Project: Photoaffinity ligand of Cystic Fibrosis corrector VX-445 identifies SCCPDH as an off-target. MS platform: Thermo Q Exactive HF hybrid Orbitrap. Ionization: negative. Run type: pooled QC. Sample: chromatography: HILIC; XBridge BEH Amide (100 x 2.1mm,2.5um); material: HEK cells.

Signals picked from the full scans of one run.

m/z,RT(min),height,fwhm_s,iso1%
233.009,2.24,1.7e5,9,-
202.019,2.24,1.6e5,10,-
203.015,2.24,1.5e5,10,-
232.012,2.24,1.2e5,10,-
218.031,2.24,1.2e5,10,11
262.038,2.24,9.4e4,9,-
201.022,2.24,7.1e4,9,-
263.034,2.24,6.9e4,9,-
246.026,2.24,5.8e4,10,-
176.022,2.24,5.2e4,12,-
116.999,2.24,4.0e4,13,-
276.019,2.24,3.5e4,10,-
245.030,2.24,3.3e4,10,-
274.021,2.24,2.7e4,11,-
161.006,2.24,2.6e4,12,-
131.013,2.25,2.3e5,13,-
89.005,2.25,1.2e5,16,-
230.033,2.25,9.2e4,9,-
247.028,2.25,9.1e4,11,-
219.027,2.25,8.7e4,10,-
166.050,2.25,7.6e4,20,-
221.026,2.25,5.0e4,10,-
175.020,2.25,5.0e4,10,-
129.020,2.25,4.6e4,11,-
133.011,2.27,2.2e5,13,14
573.391,2.27,2.0e5,23,31
130.016,2.27,1.7e5,12,10
177.019,2.27,6.2e4,12,-
261.042,2.27,5.6e4,10,-
73.029,2.27,4.9e4,8,-
174.023,2.27,4.7e4,12,-
247.022,2.27,4.3e4,11,-
231.016,2.27,3.4e4,8,-
274.040,2.27,3.0e4,8,-
229.037,2.27,2.9e4,6,-
157.050,2.27,2.7e4,7,-
540.331,2.27,2.7e4,20,-
305.049,2.27,2.6e4,7,-
526.166,2.28,1.8e5,9,35
231.029,2.28,1.5e5,9,-
150.026,2.28,3.7e4,12,-
275.037,2.28,3.5e4,6,-
116.034,2.30,7.0e4,6,-
220.064,2.31,3.3e4,7,-
259.061,2.32,3.9e4,7,-
171.046,2.32,3.4e4,7,-
137.035,2.32,3.0e4,10,-
167.127,2.32,2.6e4,4,-
106.041,2.33,1.2e5,2,-
124.121,2.33,6.3e4,6,-
145.050,2.34,9.0e4,11,-
178.018,2.34,4.5e4,16,-
132.012,2.34,3.1e4,16,-
258.064,2.34,3.0e4,8,-
164.983,2.34,2.9e4,15,-
160.841,2.36,6.1e4,18,-
179.014,2.36,5.3e4,16,-
138.987,2.37,2.5e4,16,-
485.338,2.38,4.4e4,18,-
162.838,2.38,6.0e4,17,-
201.042,2.41,6.8e4,2,-
173.045,2.41,6.8e4,8,-
246.045,2.41,4.2e4,3,-
247.042,2.41,3.6e4,2,-
203.055,2.41,3.4e4,15,-
109.040,2.41,2.6e4,8,-
160.029,2.44,1.2e5,7,-
233.044,2.44,1.1e5,8,-
448.181,2.45,8.8e4,6,-
192.998,2.47,1.1e5,14,-
786.531,2.49,8.3e4,4,-
356.999,2.49,7.8e4,16,-
325.008,2.49,7.5e4,10,-
307.002,2.49,6.2e4,12,-
187.031,2.50,2.2e5,7,-
885.551,2.50,1.8e5,11,69
157.011,2.50,1.1e5,13,-
174.059,2.50,9.6e4,12,-
234.976,2.50,9.6e4,9,-
134.030,2.50,8.8e4,10,-
187.089,2.50,7.5e4,8,-
130.992,2.50,7.2e4,36,-
186.996,2.50,6.0e4,5,-
788.546,2.51,1.4e5,12,-
103.003,2.51,9.8e4,9,-
135.026,2.52,2.2e5,13,-
221.012,2.52,1.8e5,11,-
421.012,2.52,6.4e4,8,-
323.007,2.53,1.2e5,6,-
89.018,2.53,2.1e5,8,-
760.515,2.53,1.7e5,11,53
188.949,2.53,1.0e5,8,-
252.088,2.53,8.0e4,9,-
144.959,2.53,8.0e4,13,-
336.993,2.54,6.0e4,24,-
413.005,2.54,4.5e4,2,-
405.017,2.55,7.0e4,21,-
194.988,2.55,5.6e4,11,-
100.933,2.55,5.4e4,57,-
315.008,2.55,5.0e4,8,-
218.988,2.55,4.8e4,38,-
451.002,2.55,4.6e4,17,-
238.995,2.55,3.8e4,6,-
88.818,2.56,1.3e5,3,-
341.004,2.56,1.1e5,39,-
401.005,2.56,7.1e4,3,-
313.052,2.56,5.4e4,6,-
440.999,2.56,4.7e4,5,-
431.015,2.56,4.7e4,11,-
320.998,2.57,4.7e4,38,-
481.012,2.57,4.7e4,18,-
374.990,2.57,4.4e4,8,-
308.998,2.57,7.2e4,71,-
351.008,2.57,6.7e4,27,-
449.024,2.57,4.7e4,9,-
188.049,2.57,4.7e4,5,-
142.992,2.57,4.5e4,5,-
435.007,2.57,4.2e4,9,-
175.061,2.57,3.9e4,4,-
406.996,2.57,3.5e4,12,-
329.005,2.57,3.0e4,72,-
226.994,2.59,7.2e4,40,-
162.998,2.59,6.2e4,7,-
487.021,2.59,5.6e4,25,-
271.001,2.59,5.3e4,5,-
453.018,2.59,4.9e4,13,-
417.000,2.59,4.5e4,16,-
405.000,2.59,4.1e4,8,-
180.989,2.59,3.7e4,23,-
168.066,2.60,2.3e5,11,-
305.023,2.60,5.6e4,24,-
439.002,2.60,4.0e4,18,-
274.996,2.60,3.9e4,7,-
473.005,2.60,3.9e4,25,-
429.000,2.60,3.7e4,14,-
154.992,2.60,3.2e4,27,-
80.917,2.61,1.2e5,12,-
196.072,2.61,6.7e4,5,-
515.015,2.61,4.2e4,5,-
399.026,2.61,3.5e4,16,-
457.032,2.61,2.9e4,13,-
499.003,2.61,2.7e4,22,-
373.010,2.62,8.8e4,26,-
155.951,2.62,8.4e4,24,-
150.055,2.62,5.6e4,14,-
223.000,2.62,5.0e4,14,-
451.021,2.62,3.7e4,10,-
444.994,2.62,3.2e4,7,-
78.919,2.63,9.7e4,13,-
187.051,2.63,5.7e4,5,-
303.008,2.63,3.8e4,15,-
331.002,2.63,3.8e4,22,-
377.006,2.63,3.3e4,21,-
117.019,2.63,2.8e4,21,-
365.024,2.63,3.9e4,18,-
467.015,2.63,3.3e4,15,-
370.995,2.63,3.3e4,23,-
463.003,2.63,3.2e4,22,-
533.006,2.63,3.2e4,10,-
302.990,2.63,3.1e4,18,-
223.008,2.63,3.1e4,5,-
171.007,2.63,2.9e4,14,-
501.000,2.63,2.8e4,12,-
303.027,2.63,2.7e4,3,-
499.021,2.63,2.7e4,25,-
266.990,2.63,2.6e4,13,-
887.566,2.64,1.1e5,13,-
413.006,2.64,4.0e4,19,-
466.997,2.64,3.3e4,15,-
434.991,2.64,2.8e4,13,-
346.996,2.64,2.5e4,17,-
234.983,2.64,2.5e4,9,-
226.761,2.64,2.4e4,8,-
222.765,2.65,1.1e5,10,-
300.992,2.65,4.3e4,29,-
409.012,2.65,4.2e4,12,-
415.021,2.65,4.2e4,21,-
561.038,2.65,2.8e4,11,-
461.006,2.65,2.8e4,30,-
469.012,2.65,2.7e4,15,-
407.015,2.65,2.6e4,20,-
289.011,2.65,4.5e4,8,-
240.991,2.65,3.8e4,20,-
447.009,2.65,3.6e4,22,-
313.012,2.65,3.6e4,13,-
513.019,2.65,3.4e4,14,-
221.004,2.65,2.9e4,15,-
509.025,2.65,2.9e4,16,-
401.042,2.65,2.6e4,16,-
118.992,2.65,2.4e4,12,-
220.984,2.65,2.4e4,8,-
861.552,2.67,1.5e5,12,61
85.029,2.67,1.2e5,6,-
111.008,2.67,9.7e4,5,-
224.763,2.67,8.5e4,12,-
495.028,2.67,3.7e4,13,-
559.042,2.67,3.3e4,9,-
312.993,2.67,2.7e4,17,-
477.000,2.67,2.6e4,12,-
99.045,2.67,2.6e4,6,-
